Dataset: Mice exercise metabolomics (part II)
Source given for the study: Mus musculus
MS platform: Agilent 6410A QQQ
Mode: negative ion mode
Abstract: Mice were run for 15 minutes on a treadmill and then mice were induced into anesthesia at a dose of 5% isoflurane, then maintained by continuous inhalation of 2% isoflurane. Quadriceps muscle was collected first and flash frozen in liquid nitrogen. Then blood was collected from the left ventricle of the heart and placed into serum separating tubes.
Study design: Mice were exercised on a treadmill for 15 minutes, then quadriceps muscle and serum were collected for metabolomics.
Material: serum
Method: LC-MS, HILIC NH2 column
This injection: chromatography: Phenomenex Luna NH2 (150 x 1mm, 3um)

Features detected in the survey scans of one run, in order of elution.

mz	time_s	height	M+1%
474.851	1593	1.3e3	-
209.071	1593	9.8e2	-
487.288	1594	1.4e3	-
211.938	1594	1.1e3	-
290.914	1594	9.5e2	-
370.872	1595	8.1e2	-
214.924	1596	2.0e3	-
289.918	1596	1.2e3	-
248.984	1597	2.3e3	-
119.036	1597	2.1e3	-
196.914	1598	1.2e3	-
230.928	1598	7.3e2	-
197.815	1600	2.0e3	-
329.933	1600	1.2e3	-
529.301	1600	8.5e2	-
335.908	1601	1.5e3	-
276.937	1601	1.5e3	-
199.810	1601	1.2e3	-
173.084	1601	8.7e2	-
233.068	1603	7.3e2	-
332.923	1604	1.9e3	-
259.928	1604	1.6e3	-
195.042	1604	8.3e2	-
160.850	1605	1.5e3	-
335.912	1605	1.5e3	-
192.075	1605	1.2e3	-
331.923	1605	1.1e3	-
194.944	1606	1.1e3	-
333.806	1606	8.0e2	-
473.277	1606	7.5e2	-
155.953	1607	2.2e3	-
477.267	1607	1.6e3	-
463.268	1607	9.0e2	-
637.354	1607	8.4e2	-
447.278	1608	1.2e3	-
230.993	1608	8.2e2	-
156.953	1609	1.8e3	-
116.969	1609	1.2e3	-
177.048	1609	1.2e3	-
230.924	1609	7.7e2	-
285.109	1610	2.0e3	-
366.895	1610	1.7e3	-
195.821	1610	1.5e3	-
470.263	1610	1.4e3	-
390.257	1610	1.1e3	-
276.939	1610	1.1e3	-
261.131	1610	7.6e2	-
137.944	1610	7.4e2	-
214.921	1611	1.8e3	-
283.270	1611	1.7e3	-
186.983	1611	1.4e3	-
505.281	1611	1.3e3	-
198.965	1611	1.0e3	-
486.257	1611	1.0e3	-
335.803	1611	9.5e2	-
329.931	1611	8.9e2	-
491.286	1611	8.8e2	-
208.082	1612	1.6e3	-
515.292	1612	1.4e3	-
212.940	1612	1.0e3	-
290.911	1612	8.9e2	-
477.273	1613	1.5e3	45
174.066	1613	1.5e3	-
268.907	1613	1.2e3	-
513.301	1613	1.1e3	-
341.038	1613	9.2e2	-
272.892	1613	9.0e2	-
475.298	1613	7.9e2	-
435.290	1613	7.5e2	-
419.220	1613	7.5e2	-
465.287	1613	7.2e2	-
416.274	1614	1.3e3	-
209.074	1614	1.3e3	-
519.279	1614	1.2e3	-
434.297	1614	1.0e3	-
407.285	1614	9.9e2	-
338.902	1614	8.2e2	-
445.270	1614	7.4e2	-
129.098	1614	7.3e2	-
155.954	1615	1.9e3	-
299.827	1615	1.8e3	-
248.054	1615	1.4e3	-
274.062	1615	1.2e3	-
338.908	1615	9.9e2	-
432.270	1615	8.7e2	-
530.317	1615	8.7e2	-
651.350	1615	8.3e2	-
418.250	1615	7.5e2	-
330.983	1616	1.9e3	-
193.062	1616	1.6e3	-
449.296	1616	1.6e3	-
192.076	1616	1.4e3	-
195.818	1616	1.3e3	-
280.990	1616	1.2e3	-
473.284	1616	1.1e3	-
263.061	1616	1.1e3	-
607.391	1616	9.4e2	-
479.276	1616	9.1e2	-
461.283	1617	2.0e3	-
488.289	1617	1.6e3	-
285.056	1617	1.2e3	-
661.376	1617	1.2e3	-
472.258	1617	9.6e2	-
331.103	1617	9.1e2	-
194.914	1618	2.0e3	-
444.979	1618	1.6e3	-
380.983	1618	1.6e3	-
515.285	1618	1.4e3	-
221.851	1618	1.3e3	-
504.285	1618	1.1e3	-
490.285	1618	1.1e3	-
313.915	1618	9.4e2	-
637.360	1618	9.1e2	-
491.274	1618	8.7e2	-
289.108	1618	8.4e2	-
403.001	1618	8.4e2	-
236.186	1618	8.3e2	-
316.070	1618	7.2e2	-
219.853	1619	2.1e3	-
171.145	1619	1.8e3	-
494.974	1619	1.7e3	-
339.039	1619	1.6e3	-
444.247	1619	1.5e3	-
663.359	1619	1.2e3	50
430.979	1619	1.2e3	-
423.281	1619	9.8e2	-
499.288	1619	9.2e2	-
545.299	1619	9.0e2	-
462.274	1619	7.5e2	-
115.081	1619	7.5e2	-
253.023	1620	1.4e3	-
513.299	1620	1.2e3	-
274.057	1620	1.2e3	-
544.972	1620	1.1e3	-
290.912	1620	9.8e2	-
609.356	1620	8.1e2	-
591.335	1620	8.1e2	-
442.872	1620	7.9e2	-
404.244	1620	7.8e2	-
271.165	1621	2.0e3	28
635.361	1621	1.9e3	46
644.965	1621	1.4e3	-
594.968	1621	1.4e3	-
326.034	1621	1.1e3	-
502.267	1621	8.9e2	-
511.297	1621	7.8e2	-
653.359	1621	7.7e2	-
327.026	1622	1.2e3	-
115.084	1622	1.1e3	-
331.109	1622	1.0e3	-
580.972	1622	7.4e2	-
194.917	1623	2.2e3	-
501.273	1623	1.7e3	-
199.179	1623	1.3e3	-
416.275	1623	1.1e3	39
116.972	1623	1.1e3	-
390.265	1623	9.3e2	-
316.074	1623	8.1e2	-
651.359	1623	7.8e2	-
515.289	1624	1.4e3	-
221.854	1624	1.3e3	-
241.225	1624	9.8e2	-
198.966	1624	8.6e2	-
275.118	1624	8.3e2	-
219.856	1625	1.8e3	-
517.278	1625	1.2e3	-
253.028	1625	1.2e3	-
293.186	1625	1.1e3	-
529.294	1625	1.1e3	-
347.099	1625	8.4e2	-
234.008	1625	8.0e2	-
335.808	1625	7.4e2	-
199.816	1626	1.2e3	-
491.282	1626	9.4e2	-
249.985	1626	8.2e2	-
446.251	1626	8.0e2	-
171.148	1627	1.5e3	-
271.168	1627	1.5e3	-
447.281	1627	1.3e3	-
530.322	1627	8.9e2	-
388.142	1627	8.0e2	-
157.131	1628	2.1e3	-
248.051	1628	1.4e3	-
463.286	1628	1.1e3	-
434.305	1628	1.0e3	-
486.261	1628	8.8e2	-
485.279	1628	8.5e2	-
445.266	1628	7.6e2	-
345.097	1629	1.5e3	-
473.280	1629	7.6e2	-
437.274	1629	7.3e2	-
174.961	1630	2.2e3	-
193.062	1630	1.5e3	-
177.046	1630	1.4e3	-
274.061	1631	1.5e3	-
299.825	1631	1.5e3	-
221.850	1631	1.2e3	-
195.040	1631	1.2e3	-
341.037	1631	1.1e3	-
637.354	1631	9.4e2	66
268.161	1631	7.6e2	-
423.278	1631	7.3e2	-
263.062	1632	1.2e3	-
434.296	1632	8.1e2	-
330.984	1633	1.1e3	-
377.093	1633	1.0e3	-
271.091	1633	7.2e2	-
339.039	1634	2.0e3	28
214.921	1634	1.7e3	-
274.059	1634	1.5e3	-
581.372	1634	1.0e3	-
470.260	1635	1.1e3	-
329.102	1635	8.4e2	-
275.115	1635	7.8e2	-
390.256	1635	7.6e2	-
444.981	1635	7.6e2	-
465.294	1635	7.6e2	-
352.865	1635	7.5e2	-
288.072	1635	7.2e2	-
334.152	1636	8.9e2	-
250.044	1636	8.5e2	-
276.055	1636	7.6e2	-
347.095	1636	7.5e2	-
417.079	1636	7.4e2	-
219.854	1637	1.9e3	-
365.895	1637	8.2e2	-
133.003	1637	7.3e2	-
171.147	1638	1.8e3	-
186.980	1638	1.1e3	-
806.995	1638	9.3e2	-
193.060	1639	1.7e3	-
253.025	1639	1.1e3	-
331.108	1639	8.9e2	-
230.991	1639	8.0e2	-
196.999	1639	7.3e2	-
345.097	1640	1.5e3	-
529.291	1640	8.9e2	-
407.285	1640	7.2e2	-
196.910	1641	1.6e3	-
219.850	1641	1.5e3	-
209.072	1641	1.5e3	-
332.921	1641	1.2e3	-
195.042	1641	1.1e3	-
290.913	1641	1.0e3	-
341.041	1641	1.0e3	-
272.892	1641	9.8e2	-
472.249	1641	7.5e2	-
250.989	1642	1.3e3	-
316.073	1642	8.2e2	-
121.040	1642	8.2e2	-
501.269	1643	1.4e3	-
293.899	1643	7.9e2	-
335.911	1643	7.6e2	-
225.083	1643	7.2e2	-
199.176	1644	1.3e3	-
221.848	1644	1.2e3	-
396.869	1644	9.3e2	-
268.911	1646	1.0e3	-
337.906	1647	9.4e2	-
329.099	1647	7.6e2	-
330.986	1648	1.1e3	-
310.909	1649	2.2e3	-
193.062	1650	1.8e3	-
661.375	1650	9.5e2	-
268.160	1650	8.0e2	-
519.275	1650	7.7e2	-
366.892	1651	1.6e3	-
289.915	1651	1.2e3	-
192.075	1651	1.1e3	-
160.847	1651	9.0e2	-
256.241	1652	1.2e3	-
517.283	1652	9.5e2	-
327.024	1653	1.3e3	-
330.928	1654	2.1e3	31
250.987	1654	1.4e3	-
341.041	1654	7.6e2	-
330.978	1655	1.1e3	-
515.286	1655	1.0e3	-
356.999	1655	8.0e2	-
365.900	1655	7.6e2	-
177.044	1656	1.2e3	-
513.294	1656	8.4e2	-
318.155	1656	8.1e2	-
293.182	1657	8.4e2	-
316.072	1657	7.5e2	-
173.962	1658	2.3e3	-
299.826	1658	1.1e3	-
311.913	1658	1.1e3	-
290.911	1658	8.0e2	-
396.874	1658	7.3e2	-
227.209	1659	1.2e3	-
293.898	1659	9.3e2	-
330.089	1659	9.2e2	-
270.944	1659	8.9e2	-
274.886	1659	8.8e2	-
195.817	1660	1.0e3	-
180.999	1660	8.3e2	-
505.278	1660	8.3e2	-
211.070	1660	7.8e2	-
219.851	1661	1.6e3	-
209.075	1661	1.3e3	-
280.991	1662	9.7e2	-
199.811	1662	9.3e2	-
133.004	1662	8.6e2	-
396.867	1662	8.1e2	-
156.953	1662	8.0e2	-
121.034	1662	7.5e2	-
417.080	1663	1.3e3	-
332.922	1663	1.2e3	-
212.936	1663	9.7e2	-
529.291	1663	8.9e2	-
271.090	1663	7.8e2	-
259.925	1663	7.6e2	-
330.923	1664	1.9e3	-
966.994	1664	1.7e3	-
248.049	1664	1.7e3	-
177.048	1665	1.5e3	-
143.114	1665	1.4e3	-
334.150	1665	8.9e2	-
227.207	1666	1.4e3	-
271.162	1667	1.2e3	-
280.988	1667	1.0e3	-
259.930	1667	9.8e2	-
490.277	1667	7.4e2	-
263.059	1668	1.3e3	-
275.112	1668	1.1e3	-
501.267	1668	1.1e3	-
377.094	1668	9.1e2	-
380.979	1668	8.2e2	-
513.296	1668	7.3e2	-
330.928	1669	2.1e3	-
193.063	1669	2.1e3	-
270.947	1669	1.1e3	-
332.922	1669	9.4e2	-
259.822	1669	8.6e2	-
156.953	1669	8.1e2	-
330.980	1670	1.2e3	-
396.869	1670	9.1e2	-
635.365	1670	9.0e2	-
477.273	1670	9.0e2	-
461.274	1670	7.8e2	-
285.054	1671	8.8e2	-
230.995	1671	7.7e2	-
268.910	1672	7.5e2	-
256.242	1673	1.6e3	-
259.926	1673	8.3e2	-
170.839	1673	7.7e2	-
260.926	1673	7.6e2	-
331.108	1674	9.1e2	-
461.282	1674	8.7e2	-
377.088	1674	7.9e2	-
329.926	1674	7.6e2	-
265.154	1675	2.0e3	-
227.206	1677	1.4e3	-
156.949	1677	8.5e2	-
331.925	1677	7.6e2	-
195.817	1679	1.2e3	-
235.186	1680	1.9e3	-
352.861	1680	7.7e2	-
177.047	1681	1.3e3	-
314.914	1681	1.1e3	-
299.825	1681	1.1e3	-
212.939	1681	1.0e3	-
330.084	1681	9.8e2	-
486.251	1681	7.5e2	-
171.108	1681	7.4e2	-
276.936	1681	7.3e2	-
268.161	1682	8.3e2	-
176.900	1682	7.2e2	-
250.985	1683	1.0e3	-
517.273	1683	7.7e2	-
130.998	1683	7.3e2	-
256.241	1685	1.3e3	-
195.040	1685	1.1e3	-
694.959	1685	1.0e3	-
271.094	1685	8.8e2	-
880.027	1685	7.9e2	-
635.356	1685	7.7e2	-
287.919	1686	2.0e3	-
396.871	1686	7.7e2	-
234.008	1686	7.4e2	-
143.113	1687	1.7e3	-
472.248	1688	7.4e2	-
171.146	1689	1.6e3	-
211.941	1689	8.6e2	-
221.848	1689	8.0e2	-
377.091	1691	9.5e2	-
259.926	1691	9.0e2	-
275.114	1691	8.4e2	-
272.889	1692	1.8e3	-
257.825	1692	1.7e3	-
327.028	1692	9.4e2	-
212.934	1692	8.9e2	-
250.989	1693	9.0e2	-
326.035	1694	1.1e3	-
311.913	1694	9.9e2	-
337.904	1695	9.1e2	-
271.089	1696	9.1e2	-
136.897	1696	8.5e2	-
263.062	1697	1.4e3	-
